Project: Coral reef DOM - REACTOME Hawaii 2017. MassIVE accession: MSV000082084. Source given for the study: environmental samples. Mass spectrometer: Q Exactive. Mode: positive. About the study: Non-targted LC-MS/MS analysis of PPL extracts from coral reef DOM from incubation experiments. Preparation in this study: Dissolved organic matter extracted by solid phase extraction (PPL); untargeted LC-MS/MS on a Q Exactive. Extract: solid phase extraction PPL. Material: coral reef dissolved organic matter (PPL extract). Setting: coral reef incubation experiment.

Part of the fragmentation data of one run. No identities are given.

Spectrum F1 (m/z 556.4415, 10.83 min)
mass/charge intensity %
=======================
85.101      17
87.044      6
89.060      100
97.101      4
111.117     3
117.091     8
131.070     4
133.086     56
177.112     16
257.248     7
301.273     4
371.228     6
447.347     6
539.416     9

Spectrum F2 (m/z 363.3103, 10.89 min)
mass/charge intensity %
=======================
85.101      16
89.060      100
107.070     6
133.086     37
151.096     6
177.112     7
195.123     20
363.308     7

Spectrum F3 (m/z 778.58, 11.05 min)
mass/charge intensity %
=======================
86.096      61
91.057      23
185.165     16
199.181     57
213.159     37
227.176     100
285.008     15
299.061     16
301.058     11
326.243     50
340.260     49
355.070     18
411.334     11
439.326     37
453.345     33
552.412     50
566.426     16
665.494     27

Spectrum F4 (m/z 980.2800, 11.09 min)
mass/charge intensity %
=======================
91.057      46
149.045     19
167.055     35
221.084     11
225.043     32
239.095     53
268.977     4
281.051     10
283.030     4
285.008     25
299.061     100
344.975     20
355.070     41
359.029     65
415.036     13
429.087     26
447.346     4
503.109     4

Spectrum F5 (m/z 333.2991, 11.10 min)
mass/charge intensity %
=======================
85.101      16
89.060      100
107.070     6
133.086     18
151.097     31

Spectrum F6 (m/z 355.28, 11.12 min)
mass/charge intensity %
=======================
91.057      11
204.832     1
226.758     1
228.020     1
268.978     2
285.009     11
303.020     1
355.282     100

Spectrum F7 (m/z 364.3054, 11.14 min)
mass/charge intensity %
=======================
85.101      23
89.060      100
99.116      5
107.070     7
117.054     8
133.086     34
151.097     94
161.081     7
179.091     16
319.284     33
347.280     3

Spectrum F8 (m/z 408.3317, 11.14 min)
mass/charge intensity %
=======================
83.085      3
85.101      6
87.044      4
89.060      39
103.075     4
117.055     100
133.086     18
163.097     4
180.830     3
195.122     25
223.117     16
298.230     3
363.312     12

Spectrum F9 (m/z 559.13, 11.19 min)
mass/charge intensity %
=======================
91.057      16
93.054      4
223.064     4
225.062     5
226.063     4
287.007     15
288.008     5
289.008     6
299.062     4
301.060     8
302.061     4
303.055     4
358.070     24
359.066     16
360.067     24
374.099     5
376.099     5
559.131     100

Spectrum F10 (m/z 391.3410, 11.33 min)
mass/charge intensity %
=======================
85.101      14
87.044      10
89.060      100
107.070     3
133.086     35
149.023     11
151.097     7
177.112     4
188.092     4
195.122     18

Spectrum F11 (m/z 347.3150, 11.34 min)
mass/charge intensity %
=======================
85.102      15
89.060      100
133.086     17
151.097     28

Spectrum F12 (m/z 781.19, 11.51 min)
mass/charge intensity %
=======================
91.057      23
167.056     8
220.246     5
223.063     10
225.042     9
227.042     5
285.008     6
286.009     5
287.007     5
299.063     9
300.063     7
301.060     21
356.071     21
357.069     29
358.072     17
361.027     8
363.026     6
781.188     100

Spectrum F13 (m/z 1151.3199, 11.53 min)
mass/charge intensity %
=======================
91.057      100
167.056     41
225.043     18
285.009     48
286.010     18
287.007     36
299.061     58
300.062     37
301.058     42
355.071     58
356.071     42
357.068     70
358.068     34
359.028     41
360.030     36
361.026     42
362.026     22
431.086     18

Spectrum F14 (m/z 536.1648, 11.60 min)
mass/charge intensity %
=======================
91.057      14
149.045     14
167.055     31
223.064     4
225.043     5
239.095     8
281.050     10
283.030     7
299.061     100
344.976     16
359.028     9
415.036     12
503.107     3

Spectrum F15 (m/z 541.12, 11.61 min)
mass/charge intensity %
=======================
91.057      3
149.045     2
167.055     5
168.057     2
169.052     6
299.061     1
300.062     5
301.059     12
302.059     11
303.056     9
304.057     5
345.278     1
347.974     2
349.970     2
371.163     2
420.038     2
508.106     2
541.120     100

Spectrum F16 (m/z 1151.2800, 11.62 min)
mass/charge intensity %
=======================
91.057      100
167.056     32
225.043     26
285.008     38
286.008     30
287.008     30
299.062     32
300.061     27
301.060     24
355.071     45
356.070     39
357.068     42
358.068     11
359.029     27
360.030     36
361.026     41
447.346     11
1151.267    14

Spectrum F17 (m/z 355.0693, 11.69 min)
mass/charge intensity %
=======================
82.945      4
90.977      9
91.057      100
114.073     3
268.978     25
285.009     90
303.020     13
355.070     79

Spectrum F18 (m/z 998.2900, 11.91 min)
mass/charge intensity %
=======================
91.057      76
167.056     24
223.064     14
225.043     17
239.095     12
268.978     14
281.051     11
285.009     61
299.061     77
303.020     5
344.978     5
355.070     100
359.028     74
371.100     25
373.081     11
415.035     5
429.089     28
445.119     4

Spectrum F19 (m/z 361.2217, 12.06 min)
mass/charge intensity %
=======================
129.018     100
139.003     4
157.013     9
185.081     46

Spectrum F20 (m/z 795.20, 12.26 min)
mass/charge intensity %
=======================
91.057      30
237.080     7
238.156     5
239.076     11
299.186     6
300.061     8
301.057     7
302.061     5
357.068     8
358.068     17
362.024     6
377.685     7
516.891     5
533.151     6
795.204     100

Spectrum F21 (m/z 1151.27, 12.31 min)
mass/charge intensity %
=======================
91.057      100
167.055     46
225.043     14
285.010     34
286.010     27
287.008     35
299.062     42
300.062     13
301.058     31
302.061     13
355.068     47
356.071     41
357.066     54
358.069     30
359.028     41
360.027     31
361.026     38
1151.282    56

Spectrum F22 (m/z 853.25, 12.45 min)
mass/charge intensity %
=======================
91.057      100
167.056     24
223.063     19
225.043     18
285.009     42
286.009     19
287.007     34
299.059     48
300.061     32
301.058     22
355.070     51
356.070     62
357.067     51
358.067     35
359.028     35
360.028     30
361.026     29
362.027     19

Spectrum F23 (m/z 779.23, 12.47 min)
mass/charge intensity %
=======================
91.057      100
167.055     33
223.064     26
225.043     20
285.008     42
286.009     32
287.007     30
299.060     56
300.061     49
301.059     44
355.070     46
356.071     56
357.068     58
358.069     37
359.028     28
360.029     30
361.026     36
362.026     22

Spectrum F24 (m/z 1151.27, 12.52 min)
mass/charge intensity %
=======================
91.057      100
167.055     26
285.010     30
286.009     33
287.007     33
299.059     59
300.061     35
301.058     38
355.070     62
356.071     65
357.068     62
358.069     33
359.028     42
360.028     43
361.027     57
362.027     28
447.348     15
1151.278    88

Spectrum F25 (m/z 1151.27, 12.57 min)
mass/charge intensity %
=======================
91.057      100
167.055     30
227.041     10
285.009     35
286.011     17
287.006     32
299.061     32
300.062     25
301.059     41
355.071     44
356.070     40
357.069     51
358.068     28
359.027     39
360.029     30
361.025     38
362.028     24
1151.282    42

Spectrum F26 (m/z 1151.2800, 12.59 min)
mass/charge intensity %
=======================
91.057      100
149.045     20
167.055     27
225.043     25
285.009     42
287.006     36
299.062     43
300.062     33
301.059     38
355.071     48
356.071     49
357.068     68
358.068     26
359.027     44
360.029     34
361.025     54
362.027     19
1151.281    59

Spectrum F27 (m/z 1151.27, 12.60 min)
mass/charge intensity %
=======================
91.057      100
92.057      9
167.055     37
285.008     38
286.009     20
287.007     29
299.061     37
300.062     20
301.058     29
355.070     33
356.074     28
357.067     37
358.068     24
359.027     27
360.029     21
361.026     37
362.026     23
1151.276    36

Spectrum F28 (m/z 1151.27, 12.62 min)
mass/charge intensity %
=======================
91.057      100
167.056     36
225.044     14
285.009     42
286.010     19
287.005     28
299.060     34
300.060     17
301.059     33
355.071     31
356.071     36
357.069     47
358.069     17
359.029     28
360.028     21
361.025     38
362.027     18
1151.285    43

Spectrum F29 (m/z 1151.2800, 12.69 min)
mass/charge intensity %
=======================
91.057      100
149.044     11
167.055     39
285.009     39
286.009     27
287.006     36
299.061     58
300.062     26
301.060     35
355.071     58
356.071     46
357.070     53
358.068     40
359.028     30
360.028     32
361.026     38
362.027     20
1151.287    55

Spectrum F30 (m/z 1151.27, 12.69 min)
mass/charge intensity %
=======================
91.057      100
167.056     32
225.043     11
285.008     35
286.011     11
287.007     29
299.063     37
300.062     31
301.060     23
355.070     41
356.069     40
357.069     48
358.069     29
359.029     33
360.030     25
361.026     46
431.091     10
1151.282    48

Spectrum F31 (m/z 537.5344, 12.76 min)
mass/charge intensity %
=======================
281.295     32
282.279     100
299.305     19
537.536     7

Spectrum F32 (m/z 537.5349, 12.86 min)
mass/charge intensity %
=======================
281.295     32
282.279     100
299.305     22
537.534     6

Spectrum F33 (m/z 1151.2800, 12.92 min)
mass/charge intensity %
=======================
91.057      100
167.056     47
285.009     35
286.009     34
287.007     39
299.062     35
300.062     33
301.059     46
355.070     41
356.069     53
357.068     64
358.069     21
359.027     26
360.029     33
361.027     36
362.029     11
431.088     24
1151.287    56

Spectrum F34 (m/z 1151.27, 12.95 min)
mass/charge intensity %
=======================
91.057      100
167.056     36
225.043     25
285.008     47
286.010     26
287.007     41
299.061     54
300.061     28
301.059     33
355.069     59
356.070     52
357.069     64
358.069     33
359.029     28
360.027     32
361.027     50
362.028     19
1151.277    67

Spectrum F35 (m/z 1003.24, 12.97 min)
mass/charge intensity %
=======================
91.057      61
167.055     19
285.009     18
286.011     9
287.006     22
299.061     18
300.062     19
301.059     27
355.070     21
356.071     18
357.067     35
358.069     19
359.026     10
359.068     7
360.028     16
361.027     19
431.085     10
1003.247    100

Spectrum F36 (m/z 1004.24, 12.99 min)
mass/charge intensity %
=======================
79.044      3
91.057      29
93.055      5
167.056     4
285.008     5
287.006     7
289.005     5
300.063     5
301.060     5
302.059     6
356.071     4
357.070     13
358.071     6
359.026     5
360.030     5
361.028     15
889.826     4
1004.245    100

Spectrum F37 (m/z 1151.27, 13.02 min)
mass/charge intensity %
=======================
91.057      100
167.055     31
285.009     40
286.009     23
287.007     38
299.060     42
300.063     28
301.057     25
355.071     49
356.071     38
357.068     70
358.069     36
359.029     45
360.029     30
361.027     43
362.031     24
431.085     16
1151.285    47

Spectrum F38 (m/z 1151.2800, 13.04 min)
mass/charge intensity %
=======================
91.057      100
167.055     31
225.043     23
285.008     36
286.010     25
287.007     30
299.061     45
300.060     23
301.058     38
355.070     48
356.070     32
357.068     44
359.028     27
360.029     26
361.025     38
362.025     18
431.086     19
1151.286    52

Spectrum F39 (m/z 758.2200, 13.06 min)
mass/charge intensity %
=======================
91.057      34
149.045     12
167.055     33
221.084     7
225.043     16
239.095     24
281.050     10
283.030     5
285.009     9
299.061     100
342.996     3
344.977     14
355.070     12
359.029     38
415.037     13
429.089     13
447.345     6
503.107     5

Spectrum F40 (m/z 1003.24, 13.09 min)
mass/charge intensity %
=======================
83.049      9
84.053      6
90.976      13
91.057      6
104.983     6
158.964     9
226.952     12
262.099     6
435.924     6
640.898     6
935.218     7
1003.243    100

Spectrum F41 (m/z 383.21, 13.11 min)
mass/charge intensity %
=======================
75.044      9
90.977      100
236.995     8
267.120     13
281.135     11
308.899     17
309.903     10
327.142     42
336.895     59

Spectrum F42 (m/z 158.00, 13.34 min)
mass/charge intensity %
=======================
78.997      10
87.044      4
97.008      41
106.992     49
125.003     100

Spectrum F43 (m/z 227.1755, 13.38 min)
mass/charge intensity %
=======================
83.086      5
100.112     100
209.165     30
227.176     41

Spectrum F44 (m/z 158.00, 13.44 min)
mass/charge intensity %
=======================
78.997      10
97.008      41
106.992     49
125.003     100

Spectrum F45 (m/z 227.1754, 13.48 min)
mass/charge intensity %
=======================
83.086      6
100.112     100
203.938     6
208.944     5
209.165     30
227.176     44

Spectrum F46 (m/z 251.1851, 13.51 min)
mass/charge intensity %
=======================
99.080      7
115.075     3
117.091     100
175.133     14
232.927     6
251.186     13

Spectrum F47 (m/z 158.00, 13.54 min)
mass/charge intensity %
=======================
78.997      9
97.008      42
106.992     49
125.003     100

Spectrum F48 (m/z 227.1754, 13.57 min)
mass/charge intensity %
=======================
83.085      8
100.112     100
185.928     4
203.938     6
208.945     5
209.165     33
227.176     48

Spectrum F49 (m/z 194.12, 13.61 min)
mass/charge intensity %
=======================
82.933      7
107.049     2
118.095     2
118.954     3
121.065     9
135.044     35
141.970     17
142.978     12
147.957     2
149.060     19
156.958     2
167.070     2
170.973     27
194.118     100

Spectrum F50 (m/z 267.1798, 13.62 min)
mass/charge intensity %
=======================
75.044      83
93.054      8
93.899      5
96.128      5
115.075     25
117.091     100
133.086     66
135.101     5
175.132     6
222.112     11
267.180     25

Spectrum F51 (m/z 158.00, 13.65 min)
mass/charge intensity %
=======================
78.997      10
97.008      43
106.992     48
125.003     100

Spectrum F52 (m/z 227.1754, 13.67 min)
mass/charge intensity %
=======================
83.086      8
100.112     100
203.938     5
208.944     4
209.165     36
221.905     4
227.176     48

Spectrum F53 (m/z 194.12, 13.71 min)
mass/charge intensity %
=======================
82.933      5
107.049     2
118.954     2
121.065     6
135.044     42
141.970     15
142.978     10
147.957     1
149.060     21
156.957     2
167.070     1
170.973     29
194.117     100

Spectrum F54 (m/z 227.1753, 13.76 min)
mass/charge intensity %
=======================
83.086      6
100.112     100
203.939     6
208.945     3
209.165     29
221.904     4
227.176     45

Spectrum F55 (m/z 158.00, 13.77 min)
mass/charge intensity %
=======================
78.997      10
97.008      43
106.992     53
125.003     100

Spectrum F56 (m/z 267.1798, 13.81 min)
mass/charge intensity %
=======================
75.044      77
91.039      7
93.055      9
97.065      9
99.081      8
111.893     4
115.076     25
117.091     100
133.086     53
167.106     5
175.134     9
189.093     5
222.113     7
267.181     25

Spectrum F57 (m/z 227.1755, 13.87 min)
mass/charge intensity %
=======================
83.086      4
100.112     100
185.928     4
203.939     5
209.165     32
221.905     4
227.176     42

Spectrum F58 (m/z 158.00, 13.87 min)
mass/charge intensity %
=======================
78.997      8
97.008      38
106.992     48
111.968     3
125.003     100

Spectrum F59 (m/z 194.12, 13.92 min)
mass/charge intensity %
=======================
82.933      8
94.864      2
107.049     3
111.085     2
121.064     17
135.044     50
141.971     20
142.978     16
147.957     2
149.060     26
151.076     2
156.958     2
167.070     2
170.973     35
194.118     100

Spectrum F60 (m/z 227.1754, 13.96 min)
mass/charge intensity %
=======================
83.086      6
100.112     100
203.938     6
208.943     5
209.165     36
221.905     4
227.176     43
